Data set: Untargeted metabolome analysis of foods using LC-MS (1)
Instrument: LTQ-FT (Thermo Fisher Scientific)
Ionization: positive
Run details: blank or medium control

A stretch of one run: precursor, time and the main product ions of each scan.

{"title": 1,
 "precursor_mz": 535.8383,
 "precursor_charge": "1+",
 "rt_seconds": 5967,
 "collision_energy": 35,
 "productMz": [265.9277,281.2213,333.3760,381.2472,447.4714,453.8353,461.3904,492.0151,494.3013,503.0844,504.3780,517.3332,518.8419,521.9489],
 "int": [275,355,216,363,328,363,257,264,568,558,346,999,481,464]}

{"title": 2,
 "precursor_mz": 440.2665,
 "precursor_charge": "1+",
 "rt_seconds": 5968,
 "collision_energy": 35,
 "productMz": [134.9761,165.1960,180.9946,264.0325,281.1391,351.4034,369.4547,386.9777,391.1047,395.8852,399.3311,404.9878,409.2243,421.7321],
 "int": [474,241,543,622,270,338,317,371,283,850,484,999,527,680]}

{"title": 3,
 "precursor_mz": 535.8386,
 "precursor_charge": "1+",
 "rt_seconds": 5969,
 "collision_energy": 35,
 "productMz": [236.9517,429.7239,459.3867,465.4531,490.4126,494.1201,500.4472,504.0065,517.2900,518.7178],
 "int": [465,411,703,999,743,442,597,506,252,331]}

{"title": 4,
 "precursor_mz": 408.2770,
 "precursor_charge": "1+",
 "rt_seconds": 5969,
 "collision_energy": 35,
 "productMz": [203.1882,213.1450,295.3030,318.9405,338.3743,341.3135,342.9114,350.1570,354.3739,366.2690,373.1251,374.3068,390.0515,390.6599],
 "int": [132,246,277,216,103,215,421,296,320,111,999,170,82,407]}

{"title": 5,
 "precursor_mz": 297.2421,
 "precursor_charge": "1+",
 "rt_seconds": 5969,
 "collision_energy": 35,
 "productMz": [139.0956,196.9500,221.1573,257.1048,261.0698,267.8166,279.2064],
 "int": [65,50,53,39,40,37,999]}

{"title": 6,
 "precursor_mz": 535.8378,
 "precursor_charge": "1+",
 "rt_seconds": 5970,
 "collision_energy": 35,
 "productMz": [455.5419,517.2845],
 "int": [999,928]}

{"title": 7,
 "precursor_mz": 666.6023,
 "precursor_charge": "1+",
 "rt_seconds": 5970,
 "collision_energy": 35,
 "productMz": [582.6672,635.4624,650.1715],
 "int": [999,287,448]}

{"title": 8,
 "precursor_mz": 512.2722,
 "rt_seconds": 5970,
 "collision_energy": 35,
 "productMz": [176.8875,466.1163,475.6553,494.2347,495.2623],
 "int": [44,61,31,140,999]}

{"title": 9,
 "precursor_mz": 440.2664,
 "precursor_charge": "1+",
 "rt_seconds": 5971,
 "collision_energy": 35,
 "productMz": [146.8258,161.0052,162.0033,199.1726,211.1683,284.0499,341.1702,348.0151,354.0663,397.9478,399.3655,405.4002,408.4880,421.7456],
 "int": [116,59,69,80,256,137,267,88,100,191,115,83,144,999]}

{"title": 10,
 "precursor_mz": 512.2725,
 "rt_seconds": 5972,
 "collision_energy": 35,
 "productMz": [390.8497,480.3169,495.3376,496.8857,498.0830],
 "int": [51,37,999,32,56]}

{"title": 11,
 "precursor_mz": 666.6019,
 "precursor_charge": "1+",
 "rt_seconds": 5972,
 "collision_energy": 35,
 "productMz": [385.0827,419.1987,496.0347,497.3894,501.5361,506.3499,568.1232,602.3315,620.8668,623.2056,624.9108,634.4788,648.3553,649.3373],
 "int": [254,515,470,261,629,339,518,916,354,567,485,652,999,408]}

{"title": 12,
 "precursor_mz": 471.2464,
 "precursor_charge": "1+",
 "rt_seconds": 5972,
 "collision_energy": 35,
 "productMz": [176.8947,201.8991,217.9291,247.8214,275.9449,378.2071,384.1373,425.2359,430.0418,447.7030,453.0815],
 "int": [56,32,457,37,31,35,84,37,999,68,57]}

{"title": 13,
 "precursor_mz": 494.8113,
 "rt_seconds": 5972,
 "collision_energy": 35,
 "productMz": [453.7950,471.3788,476.1269],
 "int": [999,60,37]}

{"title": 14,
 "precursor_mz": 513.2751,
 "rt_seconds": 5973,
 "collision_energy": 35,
 "productMz": [220.9872,286.9957,297.2136,309.2553,327.1741,328.3654,386.9214,422.9283,471.9343,477.3159,495.3791,496.1724],
 "int": [68,73,56,42,62,48,106,148,121,45,999,367]}

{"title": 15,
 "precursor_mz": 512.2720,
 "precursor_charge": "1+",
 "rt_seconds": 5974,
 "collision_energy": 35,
 "productMz": [279.1913,302.7438,354.4374,418.1453,480.3457,495.1896],
 "int": [53,56,60,139,112,999]}

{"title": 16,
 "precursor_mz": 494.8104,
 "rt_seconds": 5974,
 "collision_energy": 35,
 "productMz": [453.8059,471.5452],
 "int": [999,54]}

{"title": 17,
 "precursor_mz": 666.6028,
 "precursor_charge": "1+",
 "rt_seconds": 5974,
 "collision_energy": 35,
 "productMz": [413.3727,585.0350,596.1525,605.6885,619.8104,621.6265,625.6247,630.2581,633.0778],
 "int": [241,457,814,999,202,940,650,319,385]}

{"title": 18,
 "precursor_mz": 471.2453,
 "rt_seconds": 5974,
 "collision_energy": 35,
 "productMz": [217.8534,384.2970,429.9967,447.4159,453.2772],
 "int": [219,32,999,88,65]}

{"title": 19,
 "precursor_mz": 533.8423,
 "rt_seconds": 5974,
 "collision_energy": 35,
 "productMz": [307.8048,322.9374,336.1014,385.1443,458.3534,475.4037,492.1746,516.2913],
 "int": [575,321,442,221,210,837,545,999]}

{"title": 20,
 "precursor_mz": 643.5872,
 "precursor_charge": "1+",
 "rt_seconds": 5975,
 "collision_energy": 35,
 "productMz": [261.1236,271.0027,393.2375,449.7509,517.3967,527.5065,545.4462,597.2716,609.1002,611.3934,624.5793,625.6573,626.7368],
 "int": [379,205,376,253,666,184,380,254,254,413,315,999,186]}

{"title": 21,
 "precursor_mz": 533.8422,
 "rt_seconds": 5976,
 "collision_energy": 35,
 "productMz": [258.3249,314.1954,365.4429,405.9890,425.2047,463.6622,488.1868,497.9200,504.5388,513.5097,515.5737,516.5626,519.3433,524.4092],
 "int": [361,696,481,315,274,578,469,999,351,344,415,283,975,485]}

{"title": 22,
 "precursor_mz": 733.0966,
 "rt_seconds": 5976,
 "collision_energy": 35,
 "productMz": [224.2819,371.2192,397.0613,475.7032,477.5308,507.4789,593.2215,611.3077,612.1266,664.6613,714.9806,716.2324],
 "int": [54,45,36,37,124,48,33,996,277,66,999,289]}

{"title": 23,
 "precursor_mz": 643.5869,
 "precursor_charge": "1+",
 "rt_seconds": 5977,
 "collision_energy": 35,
 "productMz": [335.2693,355.2338,553.3356,626.3054],
 "int": [434,999,429,628]}

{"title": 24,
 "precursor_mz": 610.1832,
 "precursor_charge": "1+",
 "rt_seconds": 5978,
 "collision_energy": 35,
 "productMz": [221.1260,264.7770,267.1698,268.1653,281.1293,286.3129,292.8282,339.1164,355.0335,356.1548,370.8856,488.8631,498.3065,576.5949],
 "int": [59,40,130,110,115,50,48,78,999,511,75,51,44,53]}

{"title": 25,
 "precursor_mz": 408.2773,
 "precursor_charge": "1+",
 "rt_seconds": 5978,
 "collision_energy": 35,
 "productMz": [157.1438,180.9702,259.2792,267.3106,317.3433,318.9203,323.2379,341.0902,352.1235,357.3435,366.1807,377.0737,377.8352,390.3212],
 "int": [46,105,166,65,272,999,65,108,70,132,66,407,131,558]}

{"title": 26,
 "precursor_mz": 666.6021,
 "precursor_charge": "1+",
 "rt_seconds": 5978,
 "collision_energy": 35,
 "productMz": [385.0280,524.0370,541.8626,554.2327,597.3471,607.4937,625.4138,626.2025,631.7177,642.7370,643.9897,646.7974,649.3840,651.5220],
 "int": [94,86,196,154,104,106,84,999,157,124,199,144,781,236]}

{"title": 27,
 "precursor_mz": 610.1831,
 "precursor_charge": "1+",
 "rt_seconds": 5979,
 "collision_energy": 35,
 "productMz": [267.0668,281.0698,355.1313,592.2109],
 "int": [66,61,999,97]}

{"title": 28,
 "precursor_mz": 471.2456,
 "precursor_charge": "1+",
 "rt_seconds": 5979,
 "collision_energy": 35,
 "productMz": [138.1208,217.9877,234.1952,275.7276,285.1136,285.9413,384.3114,422.4933,430.1377,448.1082,452.9477],
 "int": [32,270,40,46,61,38,88,33,999,115,38]}

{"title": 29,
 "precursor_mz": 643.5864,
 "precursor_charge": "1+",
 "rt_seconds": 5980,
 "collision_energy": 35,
 "productMz": [226.1915,279.0414,330.9505,360.9782,373.6557,588.9562,604.7879,611.8438,625.1725,626.2692],
 "int": [221,264,305,210,177,999,114,485,540,524]}

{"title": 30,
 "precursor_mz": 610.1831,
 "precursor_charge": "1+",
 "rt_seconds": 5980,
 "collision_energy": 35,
 "productMz": [206.1403,265.1978,267.0244,281.1507,355.0875,356.0983,402.2038,577.8919,592.7421],
 "int": [60,59,104,143,999,384,101,76,73]}

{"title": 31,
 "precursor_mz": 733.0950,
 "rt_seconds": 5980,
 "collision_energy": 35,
 "productMz": [359.4286,375.1897,408.8076,450.3392,464.5557,482.9188,518.6990,546.2365,567.6424,611.2466,612.0417,696.7574,715.1968,716.2215],
 "int": [121,94,43,103,50,115,84,169,88,276,92,64,999,152]}

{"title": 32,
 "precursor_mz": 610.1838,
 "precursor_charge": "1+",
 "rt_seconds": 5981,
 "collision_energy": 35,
 "productMz": [221.2169,267.0436,281.1142,355.1036,371.0386,415.0288,591.7443,592.5825],
 "int": [39,111,101,999,77,45,53,44]}

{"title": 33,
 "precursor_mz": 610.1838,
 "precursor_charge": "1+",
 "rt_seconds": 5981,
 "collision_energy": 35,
 "productMz": [221.0164,222.2191,267.0902,268.1895,281.2196,355.0323,356.1445,371.1719,372.1338],
 "int": [43,38,129,50,138,999,676,51,50]}

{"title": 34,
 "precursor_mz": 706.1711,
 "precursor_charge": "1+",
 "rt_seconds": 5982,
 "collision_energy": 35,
 "productMz": [393.7798,451.2659,479.6807,529.8553,537.1207,626.6242,653.1731,657.2972,660.1035,672.2746,678.3084,687.3413,690.7592,696.1827],
 "int": [568,132,307,233,458,385,615,176,999,123,451,437,231,530]}

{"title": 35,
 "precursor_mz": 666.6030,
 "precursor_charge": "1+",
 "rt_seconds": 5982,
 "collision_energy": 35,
 "productMz": [247.1797,289.2628,331.3144,353.3254,373.3554,415.2758,569.9109,587.3327,600.6341,621.6519,626.4348,641.3155,649.5769,650.4619],
 "int": [266,233,350,242,149,158,248,203,212,107,701,217,999,466]}

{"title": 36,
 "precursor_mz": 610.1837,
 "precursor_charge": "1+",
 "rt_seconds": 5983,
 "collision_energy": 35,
 "productMz": [221.0910,267.0928,281.1212,355.1527,415.2445,435.2943,489.1027,508.7798,576.7954],
 "int": [66,120,68,999,31,40,39,33,47]}

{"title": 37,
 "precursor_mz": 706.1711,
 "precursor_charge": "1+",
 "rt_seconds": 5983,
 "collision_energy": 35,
 "productMz": [313.0087,330.9087,393.8483,430.8878,435.5067,438.7441,440.4408,504.8315,590.7505,636.9871,660.1483,679.6096,687.2087,697.3071],
 "int": [217,527,312,397,216,791,252,259,542,232,999,600,741,547]}

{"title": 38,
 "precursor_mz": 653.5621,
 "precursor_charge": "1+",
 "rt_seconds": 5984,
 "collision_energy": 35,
 "productMz": [258.8877,327.0638,333.1731,389.2067,401.1095,415.1894,424.8354,443.5263,459.4774,475.0842,559.5570,612.4045,635.4152,637.0481],
 "int": [184,195,229,217,124,135,118,353,130,148,140,567,999,189]}

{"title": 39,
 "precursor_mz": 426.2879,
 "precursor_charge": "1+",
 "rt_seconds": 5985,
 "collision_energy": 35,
 "productMz": [159.1195,169.0610,281.2482,285.1666,326.1145,357.1472,359.1284,367.0308,373.2380,389.3116,398.1277,408.2383,409.4157,417.4691],
 "int": [332,170,165,189,175,171,138,155,183,152,197,999,220,139]}

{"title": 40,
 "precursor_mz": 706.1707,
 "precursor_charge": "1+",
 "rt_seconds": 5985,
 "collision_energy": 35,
 "productMz": [393.8857,515.2386,613.9445,630.8890,660.1202],
 "int": [208,359,839,470,999]}

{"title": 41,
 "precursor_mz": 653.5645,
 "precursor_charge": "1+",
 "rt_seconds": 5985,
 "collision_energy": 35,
 "productMz": [247.0889,265.2170,326.9337,355.3958,383.8495,389.3201,401.1465,414.8480,471.5731,597.0675,611.8912,629.5414,635.5819,637.0394],
 "int": [137,143,163,277,141,168,187,235,146,134,286,184,999,571]}

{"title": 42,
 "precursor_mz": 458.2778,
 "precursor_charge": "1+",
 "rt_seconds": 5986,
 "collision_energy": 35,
 "productMz": [204.9689,397.3839,409.0851,415.8561,418.1363,440.0435],
 "int": [999,248,746,341,508,632]}

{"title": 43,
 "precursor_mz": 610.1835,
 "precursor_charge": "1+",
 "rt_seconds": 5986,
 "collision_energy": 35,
 "productMz": [218.1250,267.1081,268.0654,269.1043,283.1186,355.0502,356.0350,357.2357,371.1531,417.0947,491.1411,578.8451,593.6413,595.4003],
 "int": [72,175,160,114,50,504,673,999,49,52,46,100,46,114]}

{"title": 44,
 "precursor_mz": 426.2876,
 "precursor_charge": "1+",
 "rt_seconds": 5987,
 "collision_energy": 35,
 "productMz": [139.0915,209.2566,213.2655,245.1364,308.9679,326.3470,364.2744,377.3161,380.1538,394.9949,407.2086,408.2512,409.0141,417.7497],
 "int": [151,148,376,182,190,217,142,169,298,291,335,999,153,225]}

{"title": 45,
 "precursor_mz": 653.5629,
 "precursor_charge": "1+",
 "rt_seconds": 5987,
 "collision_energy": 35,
 "productMz": [331.2252,401.4952,403.3286,408.9789,415.0685,425.1737,439.6674,443.5110,496.6533,549.0621,612.2120,619.5861,635.6719,637.2712],
 "int": [331,259,282,269,475,219,202,226,331,235,999,378,431,644]}

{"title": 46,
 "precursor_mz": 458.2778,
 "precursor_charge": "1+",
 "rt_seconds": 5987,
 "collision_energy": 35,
 "productMz": [185.9333,201.8147,328.0239,349.1087,416.9540,427.5222,428.9492,440.1440,441.3699],
 "int": [274,283,132,999,147,378,301,563,514]}

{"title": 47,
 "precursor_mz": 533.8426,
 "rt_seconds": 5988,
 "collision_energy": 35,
 "productMz": [269.8840,310.7916,334.3035,371.1083,421.0501,443.2287,453.4277,463.9886,484.9323,491.4017,498.7681,515.3924,516.5004],
 "int": [97,690,245,371,316,569,999,291,939,840,184,351,183]}

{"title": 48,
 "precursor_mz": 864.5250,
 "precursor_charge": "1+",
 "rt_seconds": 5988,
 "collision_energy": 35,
 "productMz": [269.2528,311.2060,329.2556,373.3343,415.1688,432.9272,477.3805,549.2340,561.4977,680.0998,743.2238,743.8304,829.5744,847.2608],
 "int": [57,61,92,62,94,66,57,53,67,83,470,74,52,999]}

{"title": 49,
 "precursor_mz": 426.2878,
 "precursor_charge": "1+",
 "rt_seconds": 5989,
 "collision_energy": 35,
 "productMz": [170.9777,225.2174,255.1174,281.2552,356.3837,357.3494,365.8623,367.4074,384.7629,389.9031,395.4210,397.9796,408.3716,409.4705],
 "int": [272,322,707,666,411,415,291,213,363,222,596,637,999,333]}

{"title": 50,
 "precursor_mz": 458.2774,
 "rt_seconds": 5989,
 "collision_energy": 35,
 "productMz": [158.9242,167.1359,243.3024,246.9651,261.9130,269.2628,278.7515,288.1154,409.2181,422.0416,427.3040,428.7384,439.9667],
 "int": [388,551,365,277,353,442,367,934,593,999,320,256,590]}

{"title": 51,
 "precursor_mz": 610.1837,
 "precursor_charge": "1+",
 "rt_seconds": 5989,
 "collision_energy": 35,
 "productMz": [222.8824,265.0270,267.1447,269.1565,355.1919,356.1357,357.1010,491.0635,531.2902,576.9788,593.5102,594.6559,595.4474,598.0112],
 "int": [110,123,345,181,889,743,999,204,90,107,225,121,281,187]}

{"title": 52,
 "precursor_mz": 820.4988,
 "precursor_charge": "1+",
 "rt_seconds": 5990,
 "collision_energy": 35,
 "productMz": [264.8964,312.8925,329.2470,415.3683,417.1228,477.3952,521.0675,595.0500,655.2936,699.2785,774.8270,784.3524,788.4107,803.2886],
 "int": [65,46,36,71,81,95,75,37,127,644,33,44,71,999]}

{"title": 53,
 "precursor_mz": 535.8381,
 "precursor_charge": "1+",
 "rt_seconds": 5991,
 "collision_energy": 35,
 "productMz": [290.2377,306.3056,318.1592,407.4709,452.3167,518.4361],
 "int": [999,519,299,536,223,516]}

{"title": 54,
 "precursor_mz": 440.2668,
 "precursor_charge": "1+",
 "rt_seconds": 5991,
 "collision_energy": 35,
 "productMz": [165.1662,173.1147,192.1046,203.2529,213.2295,215.1715,242.1122,281.1944,363.9690,387.1800,394.1426,398.9321,422.1187,423.1939],
 "int": [111,72,85,179,79,80,164,98,127,164,109,120,999,169]}

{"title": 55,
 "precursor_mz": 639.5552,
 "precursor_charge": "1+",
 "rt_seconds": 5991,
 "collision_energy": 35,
 "productMz": [284.2176,310.3372,359.2334,389.2462,428.6749,555.2249,595.4422,611.6494,615.4115,621.0553,621.8594,624.4560],
 "int": [483,292,596,862,332,512,228,999,766,227,538,407]}

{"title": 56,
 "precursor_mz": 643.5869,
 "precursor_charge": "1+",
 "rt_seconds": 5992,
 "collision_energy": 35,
 "productMz": [447.0501,523.1916,613.4073,626.1729,627.3932,631.7089],
 "int": [186,149,214,999,603,147]}

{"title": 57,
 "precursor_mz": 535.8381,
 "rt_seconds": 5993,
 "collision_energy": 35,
 "productMz": [378.1265,431.9109,444.2693,464.0992,493.7286,501.5060,503.9440,517.2371,520.1183,525.2642],
 "int": [224,524,287,330,384,712,386,570,385,999]}

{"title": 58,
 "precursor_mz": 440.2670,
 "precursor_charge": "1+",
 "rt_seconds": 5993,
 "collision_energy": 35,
 "productMz": [147.1434,149.1353,215.1598,242.9690,245.1006,385.2428,395.7404,422.3700],
 "int": [175,145,274,115,406,273,539,999]}

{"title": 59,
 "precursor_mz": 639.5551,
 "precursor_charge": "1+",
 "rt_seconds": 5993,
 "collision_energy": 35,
 "productMz": [204.9643,369.0776,371.2820,389.2905,406.7359,416.0876,480.5641,551.1105,604.2281,609.4695,611.3703,621.5153,622.1459,629.8336],
 "int": [185,233,186,245,228,107,83,106,145,110,154,999,115,102]}

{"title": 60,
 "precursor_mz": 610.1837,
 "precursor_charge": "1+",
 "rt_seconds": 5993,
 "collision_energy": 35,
 "productMz": [221.0719,266.9866,269.0868,282.2477,283.1710,355.0674,356.0410,357.0854,371.1601,373.1237,429.7574,464.3412,539.3285,593.5054],
 "int": [139,198,91,119,129,999,679,377,140,74,88,94,101,121]}
